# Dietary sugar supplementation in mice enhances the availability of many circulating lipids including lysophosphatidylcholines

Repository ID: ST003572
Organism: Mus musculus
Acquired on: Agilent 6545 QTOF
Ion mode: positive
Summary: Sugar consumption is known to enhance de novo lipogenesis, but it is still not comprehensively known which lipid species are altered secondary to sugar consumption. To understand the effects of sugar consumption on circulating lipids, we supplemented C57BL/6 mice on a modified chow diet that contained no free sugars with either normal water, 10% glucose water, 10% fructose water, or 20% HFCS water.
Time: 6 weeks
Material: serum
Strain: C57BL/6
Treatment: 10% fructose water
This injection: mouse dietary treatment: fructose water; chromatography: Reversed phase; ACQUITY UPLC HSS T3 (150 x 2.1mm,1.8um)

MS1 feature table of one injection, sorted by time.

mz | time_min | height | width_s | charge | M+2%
1220.3 | 15.83 | 4.4e2 | 5 | 1 | -
1261.3 | 15.83 | 4.4e2 | 5 | - | -
831.6 | 15.84 | 1.7e3 | 12 | - | -
1634.6 | 15.84 | 1.6e3 | 6 | - | -
818.1 | 15.84 | 1.2e3 | 8 | - | -
830.1 | 15.84 | 1.1e3 | 9 | - | -
1637.1 | 15.84 | 8.2e2 | 6 | - | -
1266.3 | 15.84 | 4.8e2 | 6 | - | -
784.6 | 15.84 | 4.3e2 | 9 | - | -
1273.8 | 15.84 | 3.5e2 | 5 | 1 | -
318.3 | 15.84 | 5.0e2 | 6 | - | -
1319.8 | 15.84 | 5.0e2 | 6 | 1 | -
1319.3 | 15.84 | 3.7e2 | 5 | - | -
1342.3 | 15.84 | 3.4e2 | 8 | - | -
706.5 | 15.86 | 7.9e2 | 7 | - | -
927.5 | 15.86 | 6.1e2 | 11 | - | -
847.5 | 15.86 | 4.9e2 | 12 | - | -
1006.5 | 15.86 | 4.7e2 | 13 | - | -
939.0 | 15.86 | 4.4e2 | 12 | - | -
938.5 | 15.86 | 3.8e2 | 11 | - | -
864.6 | 15.87 | 8.3e2 | 6 | - | -
1027.5 | 15.88 | 7.8e2 | 13 | - | -
716.4 | 15.88 | 3.3e2 | 7 | - | -
886.5 | 15.88 | 1.2e3 | 13 | - | -
1048.5 | 15.88 | 7.8e2 | 7 | 1 | -
965.5 | 15.88 | 4.1e2 | 7 | - | -
770.6 | 15.90 | 9.3e2 | 10 | 1 | -
566.5 | 15.90 | 7.1e2 | 5 | - | -
889.5 | 15.90 | 3.2e2 | 3 | - | -
552.5 | 15.91 | 1.6e3 | 5 | 1 | -
914.5 | 15.91 | 1.4e3 | 9 | 1 | -
465.4 | 15.91 | 9.0e2 | 5 | 1 | -
864.6 | 15.91 | 8.3e2 | 5 | 1 | -
766.5 | 15.91 | 3.4e2 | 4 | - | -
487.4 | 15.92 | 6.1e2 | 4 | - | -
764.6 | 15.92 | 4.1e2 | 7 | - | -
892.5 | 15.92 | 3.9e2 | 30 | - | -
528.4 | 15.93 | 3.8e2 | 11 | - | -
842.1 | 15.93 | 8.6e2 | 7 | - | -
841.6 | 15.94 | 9.9e2 | 6 | 1 | -
852.7 | 15.94 | 4.2e2 | 11 | - | -
850.3 | 15.94 | 3.8e2 | 3 | - | -
716.6 | 15.95 | 8.9e2 | 5 | - | -
805.6 | 15.95 | 7.6e2 | 4 | - | -
748.5 | 15.95 | 3.3e2 | 4 | - | -
855.1 | 15.96 | 4.0e2 | 5 | - | -
912.5 | 15.97 | 6.8e2 | 8 | - | -
939.5 | 15.98 | 1.1e3 | 8 | 1 | -
1030.5 | 15.98 | 7.6e2 | 9 | 1 | -
772.5 | 15.98 | 5.4e2 | 10 | - | -
577.5 | 15.98 | 4.2e2 | 5 | - | -
1052.5 | 15.98 | 6.3e2 | 7 | - | -
660.5 | 15.98 | 3.7e2 | 57 | - | -
870.5 | 15.99 | 1.5e3 | 7 | 1 | 28
922.6 | 15.99 | 1.4e3 | 8 | 1 | -
990.5 | 15.99 | 4.1e2 | 6 | - | -
242.9 | 16.01 | 6.5e2 | 8 | - | -
751.6 | 16.01 | 3.6e2 | 5 | - | -
1053.5 | 16.02 | 4.1e2 | 5 | - | -
1074.5 | 16.02 | 3.3e2 | 5 | - | -
199.0 | 16.03 | 6.1e2 | 11 | - | -
264.9 | 16.03 | 3.9e2 | 4 | - | -
220.9 | 16.03 | 7.7e2 | 12 | - | -
754.5 | 16.06 | 9.6e2 | 6 | 1 | -
454.4 | 16.06 | 7.9e2 | 4 | - | -
1107.5 | 16.07 | 5.5e2 | 3 | - | -
1085.5 | 16.07 | 5.0e2 | 5 | - | -
931.5 | 16.08 | 2.1e3 | 4 | 1 | 19
999.5 | 16.08 | 5.1e2 | 4 | - | -
284.3 | 16.08 | 4.3e2 | 6 | - | -
729.6 | 16.08 | 2.1e3 | 6 | 1 | -
256.3 | 16.08 | 9.4e2 | 18 | - | -
283.3 | 16.08 | 9.4e2 | 12 | - | -
757.6 | 16.08 | 4.4e2 | 3 | - | -
429.4 | 16.09 | 1.6e3 | 10 | 1 | -
925.5 | 16.09 | 9.6e2 | 5 | 1 | -
792.6 | 16.10 | 1.2e3 | 6 | - | -
528.4 | 16.10 | 3.6e2 | 4 | - | -
988.7 | 16.11 | 2.1e3 | 6 | 1 | -
703.6 | 16.11 | 8.6e2 | 5 | 1 | -
625.6 | 16.11 | 4.6e2 | 11 | - | -
660.5 | 16.11 | 3.4e2 | 4 | - | -
1514.1 | 16.13 | 3.3e2 | 4 | 1 | -
552.5 | 16.14 | 7.9e2 | 7 | - | -
623.5 | 16.14 | 3.8e2 | 4 | - | -
1669.1 | 16.15 | 1.4e3 | 5 | 1 | -
1651.1 | 16.15 | 4.0e2 | 4 | 1 | -
858.6 | 16.16 | 1.4e3 | 10 | 1 | -
851.6 | 16.16 | 5.5e2 | 7 | - | -
1614.1 | 16.16 | 4.9e2 | 12 | 1 | -
482.4 | 16.17 | 9.8e2 | 6 | 1 | -
1546.1 | 16.17 | 5.9e2 | 6 | 1 | -
767.5 | 16.17 | 4.2e2 | 7 | - | -
826.6 | 16.18 | 1.1e3 | 9 | 1 | -
1691.1 | 16.18 | 6.1e2 | 6 | 1 | -
572.4 | 16.18 | 4.1e2 | 47 | - | -
840.6 | 16.19 | 1.3e3 | 9 | 1 | -
786.5 | 16.19 | 1.2e3 | 7 | 1 | -
883.7 | 16.19 | 3.3e2 | 6 | - | -
794.1 | 16.20 | 1.3e3 | 7 | - | -
793.6 | 16.20 | 1.2e3 | 15 | - | -
1259.3 | 16.21 | 4.9e2 | 4 | - | -
1259.8 | 16.21 | 3.5e2 | 3 | - | -
1195.8 | 16.22 | 1.6e3 | 4 | 1 | -
1590.1 | 16.22 | 1.1e3 | 13 | 1 | -
1586.1 | 16.22 | 1.8e3 | 4 | 1 | -
1196.3 | 16.22 | 1.3e3 | 5 | - | -
1195.3 | 16.22 | 1.0e3 | 5 | - | -
1003.5 | 16.22 | 4.6e2 | 4 | - | -
980.5 | 16.23 | 1.5e3 | 7 | 1 | -
754.5 | 16.23 | 3.6e2 | 3 | - | -
1208.8 | 16.24 | 6.1e2 | 4 | - | -
385.3 | 16.25 | 9.3e2 | 6 | - | -
1002.5 | 16.25 | 7.7e2 | 5 | - | -
864.5 | 16.25 | 4.5e2 | 11 | - | -
1208.3 | 16.25 | 4.4e2 | 4 | 1 | -
855.6 | 16.25 | 4.0e2 | 7 | - | -
1024.5 | 16.25 | 3.6e2 | 4 | - | -
862.5 | 16.26 | 8.2e2 | 5 | 1 | -
1612.1 | 16.26 | 4.1e2 | 5 | 1 | -
603.5 | 16.27 | 2.0e3 | 5 | 1 | -
817.6 | 16.27 | 1.3e3 | 4 | 1 | -
822.5 | 16.27 | 6.6e2 | 7 | - | -
915.5 | 16.27 | 5.9e2 | 4 | - | -
940.5 | 16.27 | 4.1e2 | 4 | - | -
866.6 | 16.27 | 3.3e2 | 3 | - | -
885.5 | 16.27 | 1.0e3 | 5 | 1 | -
818.1 | 16.27 | 1.0e3 | 4 | - | -
880.6 | 16.28 | 1.0e3 | 7 | 1 | -
863.6 | 16.28 | 1.0e3 | 6 | 1 | -
705.6 | 16.28 | 6.7e2 | 7 | - | -
332.3 | 16.28 | 5.2e2 | 7 | - | -
722.5 | 16.28 | 4.5e2 | 2 | - | -
846.5 | 16.29 | 1.1e3 | 6 | 1 | -
898.6 | 16.29 | 9.4e2 | 5 | 1 | -
1006.5 | 16.29 | 4.4e2 | 6 | - | -
1183.8 | 16.29 | 4.3e2 | 2 | - | -
793.1 | 16.30 | 9.6e2 | 7 | - | -
1197.3 | 16.30 | 4.5e2 | 9 | - | -
821.6 | 16.31 | 1.2e3 | 8 | - | -
807.1 | 16.31 | 3.9e2 | 6 | - | -
1562.1 | 16.32 | 6.8e2 | 8 | - | -
1171.3 | 16.32 | 5.2e2 | 11 | - | -
1589.1 | 16.33 | 1.1e3 | 8 | - | -
795.1 | 16.33 | 6.1e2 | 4 | - | -
683.6 | 16.33 | 4.5e2 | 6 | - | -
1209.9 | 16.33 | 3.9e2 | 4 | - | -
528.4 | 16.33 | 3.2e2 | 3 | - | -
723.6 | 16.34 | 1.2e3 | 6 | - | -
1172.3 | 16.34 | 7.5e2 | 11 | - | -
1171.8 | 16.34 | 7.1e2 | 8 | - | -
1551.1 | 16.34 | 3.7e2 | 6 | - | -
1184.8 | 16.35 | 1.4e3 | 8 | - | -
1184.3 | 16.35 | 9.5e2 | 10 | 1 | -
1480.1 | 16.35 | 9.0e2 | 7 | 1 | -
748.5 | 16.35 | 8.2e2 | 7 | - | -
1563.1 | 16.35 | 8.0e2 | 9 | - | -
520.5 | 16.35 | 5.1e2 | 6 | - | -
769.6 | 16.36 | 1.9e3 | 8 | - | -
806.1 | 16.36 | 1.2e3 | 10 | - | -
682.6 | 16.36 | 9.1e2 | 6 | - | -
778.0 | 16.36 | 4.2e2 | 6 | - | -
1563.6 | 16.37 | 7.0e2 | 6 | 1 | -
1482.1 | 16.37 | 4.5e2 | 6 | - | -
1550.6 | 16.37 | 4.0e2 | 5 | - | -
1258.3 | 16.37 | 3.5e2 | 5 | - | -
1527.6 | 16.37 | 3.4e2 | 3 | - | -
184.1 | 16.37 | 2.1e3 | 9 | - | -
770.1 | 16.37 | 1.9e3 | 7 | 1 | -
957.5 | 16.37 | 8.7e2 | 13 | - | -
1149.3 | 16.37 | 6.0e2 | 6 | - | -
770.6 | 16.38 | 1.2e3 | 6 | - | -
782.1 | 16.38 | 9.1e2 | 11 | - | -
1148.8 | 16.38 | 8.1e2 | 6 | 1 | -
1193.3 | 16.38 | 4.8e2 | 7 | 1 | -
1606.1 | 16.38 | 3.6e2 | 3 | - | -
1538.6 | 16.39 | 1.1e3 | 6 | 1 | -
1148.3 | 16.39 | 5.2e2 | 5 | - | -
724.6 | 16.39 | 3.4e2 | 7 | - | -
1258.8 | 16.40 | 4.0e2 | 5 | - | -
1528.1 | 16.40 | 3.5e2 | 2 | - | -
1201.8 | 16.41 | 4.2e2 | 6 | 1 | -
1247.8 | 16.41 | 4.0e2 | 6 | - | -
1193.8 | 16.42 | 6.4e2 | 6 | - | -
1202.3 | 16.42 | 5.3e2 | 9 | - | -
958.5 | 16.42 | 3.6e2 | 9 | - | -
879.5 | 16.42 | 3.9e2 | 11 | - | -
777.5 | 16.42 | 3.9e2 | 6 | - | -
956.5 | 16.43 | 2.0e3 | 12 | - | -
1428.9 | 16.44 | 9.1e2 | 5 | 1 | -
978.5 | 16.45 | 1.1e3 | 11 | 1 | 23
1450.8 | 16.45 | 7.8e2 | 6 | 1 | -
890.5 | 16.45 | 3.9e2 | 7 | - | -
838.5 | 16.46 | 1.1e3 | 14 | 1 | -
916.5 | 16.46 | 6.5e2 | 11 | - | -
454.4 | 16.46 | 4.1e2 | 4 | - | -
716.4 | 16.46 | 3.8e2 | 10 | - | -
1000.5 | 16.47 | 4.7e2 | 9 | - | -
783.1 | 16.47 | 3.6e2 | 6 | - | -
872.5 | 16.48 | 3.4e2 | 11 | - | -
